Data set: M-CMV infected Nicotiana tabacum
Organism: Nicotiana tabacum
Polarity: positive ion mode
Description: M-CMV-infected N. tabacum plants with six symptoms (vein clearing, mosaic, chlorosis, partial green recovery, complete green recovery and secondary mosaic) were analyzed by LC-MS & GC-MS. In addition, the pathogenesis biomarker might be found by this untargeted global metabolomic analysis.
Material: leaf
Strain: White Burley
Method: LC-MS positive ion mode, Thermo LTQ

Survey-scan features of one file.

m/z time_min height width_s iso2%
263.0 1.48 1.6e5 1 -
95.7 1.51 1.9e5 4 -
135.0 1.53 2.9e7 2 1
269.0 1.53 1.4e6 2 2
268.2 1.53 1.7e5 3 -
207.9 1.53 1.2e5 2 -
413.0 1.53 8.3e4 2 -
348.2 1.53 1.2e5 2 5
265.3 1.53 1.0e5 2 -
132.1 1.54 6.2e6 2 -
265.9 1.54 4.4e5 2 -
263.0 1.55 1.1e5 2 -
284.1 1.56 2.0e5 2 -
552.3 1.56 9.8e4 2 11
168.0 1.57 3.2e5 2 -
126.1 1.58 9.9e4 2 -
256.2 1.61 7.4e4 2 -
169.1 1.65 2.9e5 2 29
88.1 1.65 1.8e5 2 -
249.2 1.65 1.7e5 2 -
237.6 1.65 7.2e4 2 -
96.0 1.70 6.4e5 10 -
87.9 1.70 2.3e7 2 -
211.0 1.70 1.3e5 2 -
322.4 1.72 1.5e5 2 -
160.9 1.72 1.7e5 4 -
270.1 1.77 1.4e5 2 -
209.1 1.78 7.4e4 2 -
220.1 1.81 1.3e6 2 7
439.1 1.81 2.7e5 1 10
236.9 1.81 1.3e5 3 -
374.2 1.84 7.5e4 2 7
185.0 1.86 8.6e4 2 -
174.1 1.90 7.5e6 2 1
173.1 1.90 3.3e6 2 -
172.1 1.90 2.2e6 2 -
346.1 1.90 3.3e5 2 -
347.1 1.90 3.3e5 2 3
345.1 1.90 2.1e5 2 -
344.1 1.90 1.7e5 1 -
243.4 1.90 1.3e5 2 -
171.1 1.90 7.9e5 2 -
251.2 1.91 1.9e5 2 -
330.5 1.92 1.7e5 2 -
166.0 1.92 1.2e7 2 1
331.0 1.92 9.2e5 2 3
188.1 1.92 9.8e4 2 -
238.9 1.92 7.4e4 2 -
235.2 1.94 1.1e5 2 -
205.1 1.94 1.1e5 3 -
122.0 1.97 3.0e7 2 -
242.9 1.97 5.9e5 2 -
194.9 1.97 2.0e5 3 -
400.0 1.98 9.2e4 4 -
105.1 1.98 8.0e4 3 -
348.0 2.02 1.7e5 2 5
184.1 2.05 1.0e5 2 -
95.7 2.07 3.6e5 3 -
316.3 2.07 1.2e5 2 9
218.1 2.08 8.2e4 2 -
220.1 2.09 4.7e5 2 -
265.2 2.10 8.0e5 2 4
250.2 2.13 4.4e5 2 19
448.4 2.15 2.6e5 2 4
229.1 2.15 8.4e4 2 -
96.0 2.18 6.7e5 7 -
516.3 2.18 7.7e4 2 9
130.0 2.20 1.2e5 2 -
199.1 2.20 8.4e4 3 -
319.2 2.20 1.9e5 2 5
298.1 2.23 8.8e4 2 -
161.0 2.24 9.5e5 2 -
95.7 2.24 3.5e5 5 -
306.1 2.24 1.5e5 2 9
322.9 2.24 8.3e4 2 14
515.2 2.25 7.0e4 2 -
210.1 2.26 9.8e6 2 2
209.4 2.26 1.6e6 2 -
419.1 2.26 1.4e6 2 7
418.4 2.26 4.5e5 2 -
178.1 2.26 1.9e5 2 -
232.2 2.26 8.1e4 2 -
414.1 2.27 9.9e4 2 12
205.1 2.28 2.0e6 2 1
409.0 2.28 1.2e5 1 -
316.4 2.30 3.9e5 2 -
298.2 2.30 1.4e5 2 -
265.1 2.30 1.3e5 2 6
295.1 2.33 8.1e4 3 -
194.0 2.34 1.0e5 2 -
102.0 2.35 1.4e5 39 -
130.1 2.36 5.0e5 2 -
300.3 2.36 1.3e5 2 -
318.2 2.37 1.2e5 1 -
105.8 2.38 7.6e4 38 -
152.0 2.40 9.7e4 2 -
371.9 2.47 1.9e5 1 -
84.0 2.48 1.2e5 23 -
114.0 2.53 7.8e5 2 -
227.1 2.53 1.3e5 2 -
